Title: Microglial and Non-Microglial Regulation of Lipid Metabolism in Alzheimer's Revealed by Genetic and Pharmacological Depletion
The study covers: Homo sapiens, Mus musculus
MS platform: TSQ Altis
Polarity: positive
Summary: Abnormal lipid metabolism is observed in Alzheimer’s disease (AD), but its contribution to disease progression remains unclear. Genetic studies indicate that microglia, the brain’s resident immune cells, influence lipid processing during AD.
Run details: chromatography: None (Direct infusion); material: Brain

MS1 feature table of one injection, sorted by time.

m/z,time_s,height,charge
666.7,45,4.5e5,-
592.3,45,4.4e5,-
716.4,45,4.0e5,-
962.3,45,4.0e5,-
896.3,45,3.9e5,-
900.4,45,3.8e5,-
611.0,45,3.7e5,-
971.0,45,3.5e5,-
536.7,45,3.5e5,-
522.1,45,4.9e5,-
882.4,45,4.5e5,-
851.7,45,4.2e5,1
805.8,45,4.1e5,-
709.6,45,3.8e5,-
921.5,45,3.8e5,-
888.0,45,3.8e5,-
674.1,45,3.6e5,-
518.2,45,3.5e5,-
595.0,46,7.5e5,-
647.0,46,5.4e5,-
589.0,46,5.4e5,-
685.4,46,4.6e5,-
508.6,46,4.4e5,-
902.8,46,4.3e5,-
937.6,46,3.7e5,-
641.2,46,3.7e5,-
989.5,46,3.6e5,1
945.1,46,3.6e5,-
914.4,46,3.4e5,-
928.5,46,6.4e5,-
537.1,46,5.8e5,-
657.1,46,5.1e5,-
931.9,46,4.6e5,-
912.4,46,4.3e5,-
576.1,46,4.2e5,-
699.8,46,3.9e5,-
883.8,46,3.8e5,-
836.2,46,3.7e5,-
831.2,47,4.7e5,-
931.6,47,4.4e5,-
537.7,47,4.1e5,-
918.5,47,4.0e5,-
546.7,47,3.8e5,-
631.0,47,3.8e5,-
532.8,47,3.7e5,-
854.6,47,1.0e6,-
562.4,47,5.5e5,-
856.5,47,5.2e5,-
850.2,47,5.0e5,-
772.9,47,4.8e5,-
581.3,47,4.6e5,-
583.4,47,4.4e5,-
626.2,47,3.8e5,-
505.1,47,3.7e5,-
747.7,47,3.7e5,-
536.2,47,3.6e5,-
588.1,47,3.4e5,-
705.4,48,1.2e6,1
723.2,48,7.8e5,-
704.5,48,6.7e5,-
519.3,48,4.4e5,-
961.8,48,4.3e5,1
988.5,48,3.8e5,-
668.5,48,3.8e5,-
556.7,48,3.7e5,-
567.4,48,3.4e5,-
776.5,48,9.4e5,1
779.3,48,6.4e5,-
526.3,48,5.1e5,-
554.3,48,4.5e5,-
663.6,48,4.3e5,-
625.0,48,4.0e5,-
567.1,48,4.0e5,-
879.6,48,3.8e5,-
864.0,48,3.7e5,-
884.5,48,3.7e5,-
730.9,48,3.6e5,-
942.0,48,3.5e5,-
661.4,49,1.2e6,1
636.8,49,5.0e5,-
877.5,49,4.6e5,-
857.6,49,4.3e5,-
528.1,49,4.3e5,-
609.1,49,4.0e5,-
968.4,49,3.6e5,-
664.7,49,3.5e5,-
548.4,49,9.6e5,-
549.3,49,7.6e5,-
550.6,49,7.2e5,-
843.5,49,4.5e5,-
860.6,49,4.2e5,-
716.9,49,4.1e5,-
561.5,49,4.1e5,-
618.9,49,4.1e5,-
650.3,49,3.9e5,-
544.0,49,3.8e5,-
729.7,49,3.4e5,-
968.8,49,3.4e5,-
620.0,49,3.4e5,-
736.6,50,8.7e5,-
553.3,50,4.8e5,-
533.0,50,4.7e5,-
823.9,50,4.1e5,-
942.6,50,3.7e5,-
924.5,50,4.8e5,1
631.3,50,4.2e5,-
926.7,50,4.1e5,-
733.7,50,3.5e5,-
588.5,50,3.4e5,-
865.3,50,3.4e5,-
832.5,51,1.1e6,-
830.6,51,7.0e5,-
831.5,51,6.9e5,-
675.6,51,3.5e5,-
638.2,51,7.6e5,-
637.7,51,5.7e5,-
639.1,51,5.4e5,-
944.4,51,4.9e5,-
640.1,51,4.8e5,-
956.4,51,4.4e5,-
957.9,51,4.2e5,-
576.3,51,4.1e5,-
675.1,51,3.9e5,-
691.3,51,3.8e5,-
847.1,51,3.7e5,-
604.9,51,3.6e5,-
983.2,51,3.4e5,-
951.8,51,3.4e5,-
867.3,52,5.8e5,-
575.3,52,5.8e5,-
749.9,52,4.9e5,-
870.2,52,4.3e5,-
868.0,52,4.2e5,-
719.4,52,3.9e5,-
717.8,52,3.7e5,-
977.6,52,3.7e5,-
960.7,52,3.5e5,-
730.4,52,5.6e5,-
886.7,52,3.9e5,-
600.7,52,3.8e5,-
880.7,52,3.7e5,-
973.3,52,3.4e5,-
996.8,53,8.2e5,1
550.0,53,7.5e5,-
551.0,53,6.4e5,-
574.9,53,5.5e5,-
513.2,53,4.8e5,-
663.1,53,4.8e5,-
995.6,53,4.5e5,-
902.2,53,4.3e5,-
538.8,53,3.9e5,-
707.0,53,3.7e5,-
998.3,53,3.6e5,-
715.5,53,3.7e5,-
743.8,53,3.6e5,-
622.2,53,3.5e5,-
657.6,54,1.1e6,-
658.5,54,7.7e5,1
661.1,54,6.7e5,-
807.8,54,6.1e5,-
646.7,54,4.3e5,-
727.3,54,4.1e5,-
598.4,54,4.1e5,-
709.1,54,4.0e5,-
678.6,54,4.0e5,-
746.0,54,4.0e5,-
659.0,54,3.7e5,-
884.8,54,3.5e5,-
938.3,54,3.4e5,-
555.9,54,8.3e5,1
554.9,54,6.1e5,-
935.7,54,4.9e5,-
882.8,54,4.2e5,-
876.5,54,4.1e5,-
908.6,54,3.7e5,-
621.2,54,3.7e5,-
826.0,54,3.5e5,-
935.3,54,3.5e5,-
629.2,54,3.3e5,-
898.5,55,8.1e5,-
807.2,55,6.0e5,-
903.4,55,5.1e5,1
745.3,55,5.1e5,-
897.5,55,4.7e5,-
900.6,55,4.6e5,-
589.0,55,3.7e5,-
797.5,55,1.3e6,-
646.3,55,4.2e5,-
688.2,55,4.2e5,-
592.1,55,3.8e5,-
691.0,55,3.7e5,-
893.5,55,3.6e5,-
867.8,55,3.5e5,-
971.5,55,3.5e5,-
645.0,55,3.5e5,-
907.4,55,3.4e5,-
595.4,56,9.4e5,1
725.4,56,9.1e5,1
734.7,56,5.5e5,-
748.7,56,4.7e5,-
